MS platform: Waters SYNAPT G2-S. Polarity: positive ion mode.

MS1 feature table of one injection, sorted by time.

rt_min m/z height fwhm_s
4.68 547.1859 8.0e3 29
4.68 381.2499 4.4e3 75
4.68 212.9578 3.5e3 26
4.68 548.2688 2.2e3 34
4.68 137.3314 2.1e3 26
4.68 122.0240 1.9e3 47
4.68 707.1301 1.7e3 54
4.68 196.9836 1.7e3 26
4.68 531.1899 1.7e3 47
4.68 602.2801 1.4e3 42
4.74 602.2644 6.1e3 77
4.74 309.0482 4.9e3 29
4.74 701.4048 2.1e3 54
4.82 293.0746 3.2e3 21
4.82 116.1073 2.7e3 17
4.82 271.0914 2.7e3 17
4.82 334.3371 2.4e3 254
4.82 291.0480 2.3e3 21
4.82 551.6301 1.5e3 237
4.82 175.0018 1.5e3 24
4.82 482.2865 1.4e3 29
4.82 572.2833 1.2e3 24
4.82 609.2387 1.2e3 33
4.88 592.2635 3.0e3 38
4.88 201.1232 2.9e3 21
4.88 593.2916 2.5e3 16
4.88 346.3099 1.5e3 121
4.88 514.2274 1.3e3 22
4.96 176.1282 3.7e3 21
4.96 213.1233 3.3e3 38
4.96 594.2819 2.9e3 38
4.96 240.2683 2.6e3 295
4.96 612.2911 2.3e3 55
4.96 427.3883 1.5e3 80
4.96 368.4239 1.3e3 126
4.96 402.3563 1.2e3 34
5.02 155.0821 6.6e3 17
5.02 268.2630 6.4e3 71
5.02 580.3020 5.4e3 38
5.02 722.5069 4.1e3 92
5.02 187.1080 4.0e3 17
5.02 751.2289 3.2e3 105
5.02 458.4703 3.2e3 283
5.02 241.2352 2.8e3 63
5.02 572.3645 2.6e3 33
5.02 177.1122 1.5e3 92
5.02 112.8964 1.4e3 21
5.08 564.3067 5.2e3 43
5.08 563.2631 3.2e3 45
5.08 616.3880 2.4e3 21
5.08 388.1095 2.1e3 21
5.08 431.2753 2.1e3 16
5.08 243.9438 1.6e3 29
5.08 478.2618 1.4e3 84
5.08 212.1071 1.4e3 21
5.17 552.2707 5.6e3 42
5.17 336.0699 5.3e3 29
5.17 268.1037 5.3e3 25
5.17 139.0985 5.2e3 17
5.17 547.3583 3.3e3 38
5.17 324.3251 3.3e3 72
5.17 122.0717 2.5e3 21
5.17 149.0463 2.2e3 17
5.17 196.1116 2.0e3 21
5.17 512.3355 1.8e3 33
5.17 632.4031 1.8e3 21
5.17 311.2354 1.7e3 64
5.17 206.1175 1.6e3 75
5.17 602.3436 1.6e3 21
5.17 283.1744 1.1e3 21
5.17 493.2337 1.1e3 17
5.23 806.5658 8.1e3 34
5.23 243.1336 7.4e3 21
5.23 209.1536 7.4e3 26
5.23 226.1799 7.3e3 34
5.23 173.0711 6.8e3 26
5.23 315.1331 5.4e3 17
5.23 207.1128 4.9e3 21
5.23 660.4141 4.6e3 22
5.23 194.0671 4.6e3 21
5.23 530.3037 3.8e3 34
5.23 574.3150 3.6e3 17
5.23 125.0713 3.5e3 38
5.23 786.5974 3.3e3 29
5.23 285.0979 3.0e3 21
5.23 195.1132 2.8e3 29
5.23 165.1026 2.7e3 25
5.23 578.2866 2.7e3 34
5.23 308.1851 2.7e3 88
5.23 784.5819 2.6e3 22
5.23 486.3135 2.4e3 38
5.23 230.0957 2.2e3 33
5.23 201.1123 2.2e3 21
5.23 429.0868 2.2e3 54
5.23 640.3999 2.1e3 26
5.23 226.1436 2.1e3 21
5.23 248.1501 1.9e3 17
5.23 480.3375 1.6e3 55
5.23 252.1705 1.6e3 50
5.23 527.2910 1.6e3 50
5.23 356.0693 1.5e3 63
5.23 508.3392 1.5e3 43
5.23 385.1717 1.4e3 17
5.23 780.5413 1.3e3 76
5.23 503.1055 1.1e3 67
5.23 399.3574 1.1e3 62
5.23 253.1162 1.1e3 17
5.23 415.0362 1.0e3 50
5.31 517.2136 7.8e3 26
5.31 508.3004 6.2e3 42
5.31 173.0923 5.8e3 17
5.31 399.1256 5.0e3 26
5.31 120.0812 3.5e3 25
5.31 106.0505 3.2e3 42
5.31 296.2944 2.9e3 67
5.31 343.2952 2.8e3 80
5.31 614.3085 2.7e3 50
5.31 664.4547 2.6e3 97
5.31 291.1617 2.5e3 17
5.31 186.1058 2.5e3 29
5.31 314.1493 2.4e3 26
5.31 341.0172 2.1e3 59
5.31 297.2164 2.0e3 33
5.31 169.0987 1.7e3 63
5.31 516.2934 1.7e3 25
5.31 834.5965 1.6e3 50
5.31 810.5935 1.5e3 22
5.31 204.1131 1.3e3 55
5.31 832.5816 1.3e3 38
5.31 197.1295 1.2e3 63
5.31 359.2578 1.2e3 50
5.31 159.1168 8.3e2 47
5.37 249.1342 6.9e3 88
5.37 475.2205 5.8e3 17
5.37 564.2667 5.1e3 42
5.37 528.2701 4.9e3 33
5.37 532.2783 4.5e3 25
5.37 584.2379 4.4e3 17
5.37 568.2635 3.9e3 17
5.37 820.5215 3.3e3 16
5.37 441.2395 3.1e3 50
5.37 817.6654 1.8e3 25
5.37 371.3259 1.7e3 59
5.37 508.2523 1.4e3 26
5.37 612.3003 1.2e3 34
5.37 539.2733 1.2e3 52
5.37 678.3533 1.0e3 30
5.37 184.1808 1.0e3 88
5.46 126.0665 8.2e3 16
5.46 796.5219 6.6e3 21
5.46 203.1501 5.4e3 109
5.46 761.2170 5.3e3 114
5.46 844.5214 5.0e3 21
5.46 627.2907 4.2e3 16
5.46 555.1685 3.7e3 21
5.46 330.2268 3.4e3 26
5.46 688.3406 3.2e3 29
5.46 843.6783 2.8e3 26
5.46 547.1836 2.5e3 16
5.46 798.5371 2.3e3 16
5.46 586.2649 2.1e3 21
5.46 280.0963 2.0e3 121
5.46 309.0477 1.8e3 26
5.46 211.1075 1.5e3 17
5.46 430.3876 1.4e3 105
5.46 415.2563 1.2e3 47
5.46 369.3834 1.1e3 55
5.52 258.1705 4.6e3 25
5.52 644.3757 4.5e3 17
5.52 544.2645 4.1e3 21
5.52 381.2498 3.8e3 17
5.52 664.3408 3.6e3 17
5.52 836.2347 2.5e3 83
5.52 652.2628 2.2e3 21
5.52 482.2810 1.5e3 24
5.52 613.1818 9.5e2 41
5.52 209.2009 8.7e2 46
5.58 677.2435 8.0e3 21
5.58 697.2132 5.6e3 21
5.58 547.3295 4.3e3 29
5.58 681.2380 4.2e3 26
5.58 287.2363 4.1e3 29
5.58 363.2867 3.9e3 29
5.58 317.0624 3.6e3 29
5.58 421.2691 3.4e3 45
5.58 155.0107 3.4e3 34
5.58 335.0736 3.3e3 25
5.58 393.1582 3.2e3 30
5.58 318.2269 3.0e3 26
5.58 642.3602 2.7e3 25
5.58 334.0849 1.9e3 30
5.58 203.1802 1.2e3 21
5.58 629.3152 1.2e3 29
5.58 327.2039 9.2e2 41
5.66 616.3440 5.9e3 21
5.66 637.2701 5.7e3 26
5.66 536.2374 3.0e3 38
5.66 314.0917 2.7e3 26
5.66 172.0582 2.1e3 17
5.66 620.2856 1.7e3 26
5.66 569.3109 1.3e3 21
5.66 763.2173 1.2e3 26
5.66 132.0656 1.2e3 22
5.66 601.3343 1.0e3 43
5.66 283.1742 9.6e2 38
5.66 166.1340 8.4e2 41
5.66 333.2457 8.1e2 17
5.72 173.0922 7.5e3 17
5.72 230.2478 4.7e3 105
5.72 298.1754 3.5e3 24
5.72 258.2789 3.0e3 109
5.72 374.2523 3.0e3 22
5.72 137.0712 2.1e3 22
5.72 601.2747 2.0e3 34
5.72 181.1700 1.9e3 97
5.72 393.2393 1.8e3 59
5.72 327.2901 1.8e3 29
5.72 170.1652 1.4e3 100
5.72 760.5735 1.4e3 93
5.72 263.1385 1.3e3 54
5.72 184.1696 1.2e3 71
5.72 139.1235 9.7e2 45
5.72 184.0907 9.4e2 113
5.72 640.3391 9.1e2 33
5.72 237.1955 9.0e2 24
5.72 286.3097 8.1e2 45
5.80 721.5038 7.5e3 93
5.80 337.2730 3.1e3 22
5.80 323.1955 2.3e3 79
5.80 348.3249 1.6e3 172
5.80 224.1282 1.6e3 92
5.80 633.3577 1.5e3 37
5.80 250.1908 1.1e3 38
5.80 306.2166 8.6e2 29
5.80 197.1290 8.3e2 33
5.80 556.4416 7.5e2 24
5.86 595.2845 5.5e3 24
5.86 125.1075 4.0e3 21
5.86 579.2881 3.0e3 21
5.86 561.2804 2.8e3 29
5.86 120.0812 2.3e3 29
5.86 322.2120 2.2e3 67
5.86 752.2320 1.7e3 71
5.86 723.5090 1.6e3 80
5.86 402.3565 1.1e3 50
5.86 111.0919 1.0e3 34
5.86 678.3602 1.0e3 38
5.86 432.2837 7.9e2 29
5.94 207.1129 7.7e3 26
5.94 335.0666 6.1e3 16
5.94 373.2727 5.1e3 16
5.94 271.0744 4.3e3 16
5.94 295.0739 4.1e3 16
5.94 166.0323 3.8e3 16
5.94 225.0688 2.7e3 16
5.94 649.2117 2.2e3 24
5.94 304.1751 1.9e3 29
5.94 406.3783 1.7e3 46
5.94 182.1903 1.2e3 50
5.94 221.1392 1.1e3 105
6.00 102.0918 3.5e3 21
6.00 648.3239 2.0e3 29
6.00 560.2710 1.6e3 29
6.00 181.0972 1.3e3 21
6.00 476.3035 1.2e3 38
6.00 285.3339 1.2e3 188
6.00 626.3667 1.0e3 38
6.00 646.3290 1.0e3 24
6.00 162.1123 7.9e2 21
6.06 164.0568 6.6e3 21
6.06 428.1932 3.2e3 24
6.06 414.1501 2.8e3 33
6.06 516.2444 2.6e3 17
6.06 472.2195 2.5e3 21
6.06 466.1492 2.3e3 21
6.06 510.1752 1.8e3 17
6.06 598.3362 1.4e3 41
6.06 112.8963 1.3e3 41
6.06 551.3041 1.3e3 55
6.06 277.1041 1.2e3 67
6.06 239.1481 9.9e2 24
6.06 261.1297 9.8e2 29
6.06 378.0961 9.6e2 16
6.06 270.2169 9.1e2 21
6.15 155.0817 8.2e3 26
6.15 404.1600 6.5e3 29
6.15 266.1379 5.3e3 21
6.15 118.0867 4.2e3 67
6.15 571.2791 3.9e3 41
6.15 422.1252 3.2e3 21
6.15 309.2170 2.9e3 79
6.15 333.0657 2.1e3 17
6.15 365.1566 2.1e3 54
6.15 243.1326 1.5e3 29
6.15 321.1299 1.5e3 62
6.15 280.1908 1.1e3 34
6.15 273.1660 1.0e3 33
6.15 185.0960 9.3e2 38
6.15 144.1026 8.3e2 24
6.15 331.2072 7.7e2 29
6.15 341.3523 5.5e2 29
6.21 173.1286 8.4e3 51
6.21 385.2727 6.0e3 26
6.21 169.0975 2.8e3 17
6.21 358.1689 2.8e3 21
6.21 402.1579 2.4e3 17
6.21 441.2132 2.3e3 21
6.21 231.0855 2.3e3 22
6.21 479.1709 2.3e3 21
6.21 352.2039 1.8e3 26
6.21 440.1140 1.6e3 17
6.21 129.0550 1.6e3 17
6.21 612.1842 1.3e3 29
6.21 109.0763 1.3e3 17
6.21 397.2260 1.1e3 24
6.21 388.3928 9.8e2 88
6.21 781.1462 7.3e2 53
6.21 127.1230 6.8e2 29
6.29 564.2667 6.9e3 17
6.29 592.2617 6.7e3 17
6.29 568.2617 5.9e3 17
6.29 106.0499 5.5e3 17
6.29 586.2443 1.5e3 21
6.29 573.3012 1.4e3 17
6.29 629.3125 1.0e3 51
6.29 705.1314 8.8e2 33
6.35 585.2808 7.9e3 25
6.35 627.2915 6.5e3 17
6.35 269.2258 6.2e3 24
6.35 544.2649 4.9e3 17
6.35 153.0409 4.8e3 12
6.35 681.2388 4.7e3 24
6.35 645.2965 4.3e3 25
6.35 307.0698 3.5e3 16
6.35 421.2692 3.2e3 24
6.35 137.2059 3.2e3 12
6.35 287.2360 3.1e3 21
6.35 524.2973 3.0e3 13
6.35 363.2862 2.8e3 21
6.35 750.5585 2.7e3 12
6.35 697.2123 2.7e3 24
6.35 335.0729 2.1e3 26
6.35 665.2675 2.0e3 21
6.35 304.0439 2.0e3 16
6.35 137.3251 2.0e3 16
6.35 137.3536 2.0e3 16
6.35 137.2609 2.0e3 16
6.35 219.0362 1.7e3 21
6.35 137.2668 1.3e3 16
6.35 779.1467 1.3e3 66
6.43 563.2956 8.2e3 16
6.43 661.2670 6.9e3 24
6.43 843.1928 6.5e3 16
6.43 498.2806 6.2e3 21
6.43 635.1342 4.5e3 16
6.43 637.2712 4.2e3 12
6.43 575.1228 3.6e3 16
6.43 581.1289 2.9e3 16
6.43 597.1049 2.9e3 16
6.43 135.0669 2.8e3 16
6.43 677.2426 2.3e3 38
6.43 317.0626 1.9e3 21
6.43 180.1495 1.8e3 25
6.43 322.0534 1.4e3 16
6.43 307.6775 1.0e3 29
6.43 587.2907 8.6e2 21
6.49 235.0136 4.1e3 21
6.49 313.0513 3.9e3 41
6.49 633.2398 3.6e3 16
6.49 244.1548 3.5e3 29
6.49 619.0892 3.4e3 33
6.49 225.1594 3.2e3 21
6.49 651.0330 2.9e3 24
6.49 337.2724 2.7e3 17
6.49 182.0674 2.4e3 17
6.49 137.3038 1.7e3 16
6.49 367.0551 1.7e3 33
6.49 603.1115 1.2e3 16
6.49 479.2195 1.0e3 17
6.49 613.1766 7.1e2 55
6.55 328.1746 3.4e3 12
6.55 666.3862 1.5e3 38
6.55 622.3620 1.4e3 24
6.55 216.1132 1.2e3 24
6.63 288.1800 7.9e3 21
6.63 354.1829 5.3e3 21
6.63 511.2131 5.0e3 21
6.63 398.1733 4.7e3 24
6.63 290.1966 4.6e3 26
6.63 301.1168 4.2e3 17
6.63 555.2400 3.0e3 17
6.63 189.0328 2.7e3 12
6.63 116.0710 2.5e3 80
6.63 578.3364 2.3e3 12
6.63 321.1322 1.8e3 62
6.63 599.2652 1.7e3 29
6.63 255.1129 1.5e3 24
6.63 327.2001 1.3e3 33
6.63 331.0247 1.0e3 38
6.63 225.1256 8.2e2 22
